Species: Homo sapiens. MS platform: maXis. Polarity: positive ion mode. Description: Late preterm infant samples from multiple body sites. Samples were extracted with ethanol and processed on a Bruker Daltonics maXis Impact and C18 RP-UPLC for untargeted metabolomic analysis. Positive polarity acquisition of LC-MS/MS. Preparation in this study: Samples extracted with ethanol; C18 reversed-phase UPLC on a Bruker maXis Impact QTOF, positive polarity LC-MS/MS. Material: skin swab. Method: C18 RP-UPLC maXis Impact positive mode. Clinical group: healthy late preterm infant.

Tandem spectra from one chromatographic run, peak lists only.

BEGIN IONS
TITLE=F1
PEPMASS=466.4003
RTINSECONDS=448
89.0636 100
133.0905 96
180.9962 67
252.1745 38
177.1186 36
85.1062 18
162.9857 15
283.1868 15
199.0085 14
161.0719 12
153.0005 10
237.0609 9
239.1551 8
195.1306 7
END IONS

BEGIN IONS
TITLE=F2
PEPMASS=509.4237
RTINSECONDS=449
133.0910 100
89.0637 85
296.2032 62
177.1187 35
85.1053 21
296.7066 20
183.2167 13
71.0890 12
274.1894 10
327.2144 8
117.0965 7
134.0927 7
127.1516 7
318.2190 7
END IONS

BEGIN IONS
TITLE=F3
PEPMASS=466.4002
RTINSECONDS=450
133.0907 100
89.0638 97
180.9953 42
252.1761 29
177.1185 26
283.1844 21
85.1051 19
71.0889 12
183.2202 11
153.0002 10
199.0071 10
134.0939 10
162.9859 10
239.1606 10
END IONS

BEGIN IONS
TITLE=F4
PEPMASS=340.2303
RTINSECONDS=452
340.2305 100
251.0885 25
105.0379 24
207.0599 21
318.2169 19
163.0798 17
277.1060 17
233.0759 13
161.0698 12
249.1262 11
321.1349 9
225.0744 9
163.0338 9
205.0982 7
END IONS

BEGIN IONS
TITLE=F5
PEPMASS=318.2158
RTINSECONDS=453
318.2166 100
277.1042 29
207.0610 27
150.0676 26
251.0851 25
233.0763 24
149.0656 20
205.0974 17
183.0822 17
181.0441 16
227.1098 13
163.0339 12
105.0369 12
161.0696 12
END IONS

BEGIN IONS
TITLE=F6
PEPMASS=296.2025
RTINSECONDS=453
296.2027 100
207.0608 46
251.0877 43
183.0838 27
181.0445 27
277.1053 27
233.0766 27
161.0694 25
205.0969 24
163.0331 21
225.0722 13
274.1877 11
139.0556 11
189.0498 10
END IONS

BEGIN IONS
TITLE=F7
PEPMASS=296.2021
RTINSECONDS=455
296.2018 100
207.0608 62
251.0891 57
183.0841 37
277.1041 35
161.0713 34
205.0974 31
233.0773 29
163.0322 27
181.0453 20
189.0475 13
274.1905 13
139.0568 12
225.0700 10
END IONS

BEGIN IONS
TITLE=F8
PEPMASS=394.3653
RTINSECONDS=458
133.0900 100
89.0637 89
195.1285 71
151.1018 25
295.0770 17
139.0596 14
196.1310 13
END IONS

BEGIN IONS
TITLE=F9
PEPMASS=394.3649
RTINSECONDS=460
89.0638 100
133.0888 83
195.1282 69
134.0926 34
151.1012 23
90.0645 22
END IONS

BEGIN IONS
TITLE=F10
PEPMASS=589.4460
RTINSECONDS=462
589.4464 100
587.4271 3
547.3671 1
529.3853 1
END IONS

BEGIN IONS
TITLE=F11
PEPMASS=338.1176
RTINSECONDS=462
338.1171 100
251.0873 27
228.1077 22
181.0424 16
END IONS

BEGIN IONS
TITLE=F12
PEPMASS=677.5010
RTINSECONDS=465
677.5009 100
365.1466 17
337.1150 9
366.1513 3
338.1182 2
675.4826 1
675.4442 1
END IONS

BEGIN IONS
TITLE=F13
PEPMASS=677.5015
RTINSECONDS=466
677.5009 100
365.1472 20
337.1147 11
366.1471 3
338.1167 2
675.4893 1
END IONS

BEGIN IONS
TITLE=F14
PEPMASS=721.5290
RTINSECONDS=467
721.5275 100
718.4473 1
719.5128 1
719.4711 1
385.1905 1
149.0648 1
718.5043 1
717.9860 1
719.5790 1
133.0913 1
END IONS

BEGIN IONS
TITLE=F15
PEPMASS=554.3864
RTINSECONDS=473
554.3873 100
551.3827 5
551.6501 3
551.8835 2
177.1189 2
117.0926 2
133.0888 2
END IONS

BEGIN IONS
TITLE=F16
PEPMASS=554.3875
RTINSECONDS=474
554.3871 100
551.3818 10
551.8755 3
133.0914 3
327.2091 2
552.3830 2
117.0971 1
337.1173 1
END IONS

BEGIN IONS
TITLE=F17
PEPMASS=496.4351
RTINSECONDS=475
494.5817 100
133.0869 85
283.1878 62
493.3294 59
89.0585 54
END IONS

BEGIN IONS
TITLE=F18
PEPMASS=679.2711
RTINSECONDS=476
365.1460 100
677.5004 87
337.1137 45
366.1501 27
338.1187 11
END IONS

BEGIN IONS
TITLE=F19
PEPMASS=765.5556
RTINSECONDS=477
765.5535 100
451.2800 14
449.3113 8
337.1134 7
763.5355 2
450.3152 2
338.1189 2
452.2919 2
763.4953 2
762.5042 2
762.9891 2
END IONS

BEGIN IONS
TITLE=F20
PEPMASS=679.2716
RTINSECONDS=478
365.1459 100
677.4990 100
337.1136 46
366.1503 24
338.1169 10
END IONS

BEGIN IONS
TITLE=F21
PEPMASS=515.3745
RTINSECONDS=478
515.3721 100
513.3856 21
397.2863 7
END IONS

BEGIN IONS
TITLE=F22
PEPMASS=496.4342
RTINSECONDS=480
493.3494 100
133.0900 99
494.5790 96
439.2035 80
494.3411 68
177.1163 45
261.1196 42
89.0634 39
283.1866 35
END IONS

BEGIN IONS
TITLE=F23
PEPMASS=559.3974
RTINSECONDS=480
559.3969 100
557.4133 9
557.3515 9
END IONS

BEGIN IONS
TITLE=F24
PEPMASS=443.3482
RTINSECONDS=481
443.3468 100
389.1832 8
441.3348 6
179.0665 3
390.1867 3
END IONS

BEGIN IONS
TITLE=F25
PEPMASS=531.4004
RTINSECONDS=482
531.4008 100
529.3768 14
115.0784 3
319.2353 2
END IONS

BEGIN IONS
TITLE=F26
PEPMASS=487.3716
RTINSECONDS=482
487.3723 100
485.3545 11
END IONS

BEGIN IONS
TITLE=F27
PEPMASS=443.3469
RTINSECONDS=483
443.3469 100
389.1796 7
179.0745 6
441.3450 6
189.1710 3
END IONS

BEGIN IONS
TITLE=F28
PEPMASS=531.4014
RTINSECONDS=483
531.3983 100
529.3823 31
313.2190 3
END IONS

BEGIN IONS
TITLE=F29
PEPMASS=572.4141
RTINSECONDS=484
337.1133 100
261.1144 28
365.1413 26
569.3776 19
338.1129 16
175.1383 16
133.0877 16
569.3279 13
563.3872 10
487.3497 10
366.1474 9
447.2988 9
117.0949 9
505.3474 9
END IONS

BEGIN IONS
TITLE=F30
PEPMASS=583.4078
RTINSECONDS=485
583.4083 100
133.0898 4
581.3112 3
581.3884 3
580.4011 2
580.9038 2
580.3657 2
581.4489 2
89.0621 2
337.1125 2
581.8374 1
END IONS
